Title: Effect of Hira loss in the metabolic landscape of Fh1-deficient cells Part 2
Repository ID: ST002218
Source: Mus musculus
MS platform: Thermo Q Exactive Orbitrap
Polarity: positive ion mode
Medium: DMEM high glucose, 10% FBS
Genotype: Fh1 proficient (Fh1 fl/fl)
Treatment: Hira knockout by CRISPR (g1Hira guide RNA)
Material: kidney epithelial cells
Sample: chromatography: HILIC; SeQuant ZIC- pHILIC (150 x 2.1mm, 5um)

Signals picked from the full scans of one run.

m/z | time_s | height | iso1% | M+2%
120.065 | 556 | 1.5e8 | 0 | 1
102.055 | 556 | 2.9e7 | 5 | -
74.060 | 556 | 1.0e7 | 4 | -
121.069 | 556 | 7.2e6 | 2 | -
203.053 | 556 | 2.0e6 | 8 | -
171.113 | 557 | 1.6e7 | 10 | -
194.084 | 557 | 9.3e6 | 8 | 5
83.060 | 557 | 2.6e6 | - | -
423.183 | 557 | 1.5e6 | - | -
102.055 | 558 | 2.5e7 | 6 | 1
276.191 | 558 | 2.3e6 | - | -
106.086 | 561 | 2.7e6 | 5 | 6
234.077 | 562 | 4.0e7 | 7 | 1
106.086 | 565 | 2.5e6 | - | -
132.065 | 566 | 4.6e6 | 17 | -
156.077 | 567 | 1.5e6 | - | -
349.117 | 569 | 4.2e7 | 12 | 4
104.071 | 570 | 8.9e6 | - | -
147.076 | 570 | 1.3e6 | - | -
167.048 | 571 | 1.9e6 | 9 | -
196.064 | 571 | 1.2e6 | 9 | -
132.066 | 573 | 4.9e7 | 5 | 1
156.077 | 573 | 2.7e7 | - | -
110.071 | 573 | 3.7e6 | - | -
343.153 | 573 | 2.3e6 | 12 | -
167.048 | 576 | 3.7e6 | 5 | 4
251.036 | 576 | 3.5e6 | - | -
126.022 | 577 | 6.7e7 | 2 | 4
132.077 | 578 | 8.8e8 | 1 | -
332.147 | 578 | 1.3e6 | - | -
90.055 | 580 | 5.9e7 | 4 | -
110.071 | 580 | 9.1e6 | - | -
156.077 | 581 | 6.2e7 | 8 | -
132.119 | 581 | 3.2e6 | - | -
83.060 | 581 | 2.8e6 | 6 | -
215.070 | 582 | 2.0e6 | - | -
132.077 | 583 | 1.2e9 | 5 | -
90.055 | 583 | 5.9e7 | 4 | -
133.074 | 583 | 1.4e7 | - | -
263.146 | 585 | 7.4e6 | 10 | -
389.179 | 586 | 1.8e7 | 14 | -
132.082 | 586 | 8.5e6 | - | -
132.068 | 586 | 2.6e6 | - | -
132.058 | 586 | 1.9e6 | - | -
132.086 | 586 | 1.5e6 | - | -
258.110 | 587 | 5.6e8 | 9 | 1
133.074 | 587 | 1.5e7 | - | -
343.164 | 587 | 7.4e6 | 14 | -
104.107 | 587 | 5.3e6 | - | -
132.062 | 587 | 4.4e6 | - | -
114.066 | 587 | 4.4e6 | - | -
184.073 | 587 | 1.5e6 | - | -
284.107 | 587 | 1.4e6 | - | -
126.022 | 588 | 1.2e7 | - | -
515.213 | 588 | 1.1e7 | 18 | 5
132.036 | 588 | 3.4e6 | - | -
259.107 | 588 | 2.2e6 | - | -
102.128 | 588 | 1.9e6 | - | -
133.080 | 591 | 3.5e7 | - | -
280.092 | 591 | 5.8e6 | 8 | -
469.198 | 591 | 4.0e6 | 19 | -
537.195 | 591 | 1.4e6 | - | -
133.080 | 595 | 2.3e7 | - | -
129.066 | 595 | 1.9e7 | 5 | -
111.055 | 597 | 1.3e6 | - | -
156.077 | 599 | 5.7e7 | - | -
290.134 | 599 | 6.6e6 | 11 | 2
110.027 | 599 | 5.2e6 | - | -
367.164 | 600 | 3.4e6 | 16 | 4
110.027 | 602 | 6.3e6 | 3 | 5
133.080 | 606 | 2.2e6 | - | -
104.071 | 607 | 5.7e6 | 5 | -
239.139 | 607 | 2.1e6 | 13 | -
315.158 | 607 | 1.4e6 | 14 | -
170.058 | 610 | 5.6e6 | - | -
445.165 | 611 | 1.8e6 | - | -
110.071 | 612 | 5.5e6 | - | -
84.044 | 614 | 1.0e7 | - | -
169.058 | 614 | 9.1e6 | 7 | 4
147.076 | 615 | 6.8e8 | - | -
170.058 | 615 | 8.2e6 | 4 | -
358.164 | 616 | 1.1e7 | 18 | 4
147.059 | 617 | 2.0e6 | - | -
293.145 | 617 | 2.0e6 | - | -
84.044 | 619 | 2.0e7 | 5 | -
147.076 | 620 | 8.3e8 | 6 | 1
130.050 | 620 | 6.4e8 | 6 | 1
171.076 | 620 | 3.2e7 | 9 | 1
102.055 | 620 | 3.1e6 | - | -
101.071 | 621 | 1.3e7 | 4 | -
148.073 | 622 | 6.9e6 | 6 | -
147.071 | 622 | 5.9e6 | - | -
130.045 | 622 | 4.8e6 | - | -
131.047 | 622 | 2.4e6 | - | -
133.061 | 622 | 1.3e6 | - | -
148.080 | 624 | 4.1e7 | 13 | 1
147.096 | 624 | 1.9e6 | - | -
130.066 | 624 | 1.6e6 | - | -
101.071 | 625 | 1.1e7 | 5 | -
130.036 | 625 | 1.6e6 | - | -
147.126 | 625 | 1.5e6 | - | -
79.021 | 625 | 1.3e6 | - | -
147.084 | 626 | 3.2e6 | - | -
169.058 | 627 | 1.0e7 | - | -
133.061 | 627 | 2.9e6 | - | -
132.077 | 630 | 5.2e6 | 4 | -
90.055 | 631 | 1.3e7 | 4 | -
86.060 | 631 | 3.5e6 | - | -
104.071 | 632 | 2.7e7 | 4 | -
87.044 | 632 | 4.1e6 | 6 | -
315.158 | 634 | 3.0e6 | 13 | -
234.077 | 635 | 6.5e6 | 8 | -
171.113 | 636 | 8.4e6 | - | -
146.165 | 636 | 3.1e6 | 10 | -
445.165 | 639 | 2.0e6 | 19 | -
666.131 | 641 | 1.4e6 | 29 | 8
423.182 | 642 | 4.1e6 | 17 | 7
156.077 | 644 | 2.1e7 | - | -
348.070 | 645 | 4.6e6 | 10 | -
76.039 | 645 | 4.5e6 | - | -
559.158 | 645 | 2.7e6 | 21 | 6
212.095 | 646 | 2.3e8 | 8 | 5
171.113 | 646 | 8.5e6 | 10 | -
106.050 | 647 | 1.9e7 | 3 | -
332.561 | 647 | 5.5e6 | 6 | -
190.107 | 647 | 2.0e6 | - | -
296.116 | 647 | 1.8e6 | - | -
88.039 | 647 | 1.3e6 | - | -
219.097 | 649 | 3.6e6 | 9 | -
664.116 | 650 | 1.4e7 | 24 | 6
361.182 | 650 | 2.8e6 | 16 | -
76.039 | 650 | 1.6e6 | - | -
519.179 | 651 | 1.1e7 | 20 | 8
179.048 | 651 | 2.0e6 | - | -
123.055 | 651 | 1.7e6 | - | -
308.091 | 652 | 1.8e8 | 11 | 4
615.174 | 652 | 4.9e6 | 26 | 10
148.060 | 654 | 1.1e8 | 10 | -
84.044 | 655 | 6.7e6 | - | -
216.063 | 656 | 5.1e6 | 9 | -
227.114 | 656 | 1.7e6 | 11 | -
83.060 | 657 | 2.2e6 | - | -
148.060 | 659 | 4.1e8 | 6 | 1
130.050 | 659 | 1.1e8 | 0 | 1
102.055 | 659 | 1.8e7 | 5 | -
171.076 | 659 | 7.6e6 | 9 | -
131.053 | 659 | 6.3e6 | 2 | -
149.057 | 659 | 1.7e6 | - | -
359.148 | 660 | 2.2e6 | - | -
330.073 | 662 | 6.2e6 | 11 | 4
147.076 | 664 | 1.5e7 | - | -
132.077 | 664 | 1.2e7 | - | -
258.110 | 664 | 7.5e6 | - | -
233.077 | 665 | 2.3e6 | - | -
249.108 | 666 | 1.4e7 | 11 | -
176.103 | 666 | 5.0e6 | 7 | -
159.076 | 666 | 3.0e6 | 9 | -
491.157 | 667 | 2.8e6 | 17 | -
98.984 | 669 | 1.8e6 | - | -
306.129 | 670 | 4.4e6 | 16 | -
184.058 | 670 | 2.3e6 | - | -
184.043 | 671 | 1.7e6 | - | -
184.139 | 671 | 1.7e6 | - | -
550.206 | 672 | 1.2e7 | 20 | 4
184.062 | 672 | 5.8e6 | - | -
578.227 | 672 | 4.2e6 | - | -
184.101 | 672 | 2.8e6 | - | -
184.003 | 672 | 2.4e6 | - | -
184.055 | 672 | 2.2e6 | - | -
184.092 | 672 | 1.9e6 | - | -
367.139 | 674 | 1.6e8 | 11 | 2
185.071 | 674 | 6.0e6 | - | -
125.000 | 674 | 4.5e6 | - | -
98.984 | 674 | 2.4e6 | - | -
184.073 | 675 | 1.8e9 | 5 | 1
262.051 | 675 | 7.2e6 | 4 | -
102.128 | 675 | 1.9e6 | - | -
339.108 | 675 | 1.3e6 | - | -
134.045 | 677 | 1.3e7 | 5 | -
184.080 | 677 | 1.1e7 | - | -
184.049 | 677 | 4.5e6 | - | -
184.087 | 677 | 3.8e6 | - | -
184.007 | 677 | 3.2e6 | - | -
120.102 | 677 | 3.2e6 | - | -
184.004 | 677 | 2.7e6 | - | -
88.039 | 677 | 1.6e6 | - | -
102.091 | 677 | 1.4e6 | - | -
134.045 | 679 | 1.2e7 | 5 | -
184.089 | 679 | 2.2e6 | - | -
184.144 | 679 | 1.9e6 | - | -
184.045 | 681 | 3.0e6 | - | -
98.984 | 681 | 1.7e6 | - | -
395.161 | 682 | 1.2e7 | 14 | 5
427.106 | 682 | 2.2e6 | 15 | -
184.103 | 682 | 1.4e6 | - | -
245.113 | 685 | 6.5e6 | 13 | -
428.179 | 685 | 4.4e6 | 15 | -
389.121 | 685 | 1.3e6 | - | -
206.055 | 686 | 3.9e6 | - | -
146.165 | 687 | 2.5e6 | - | -
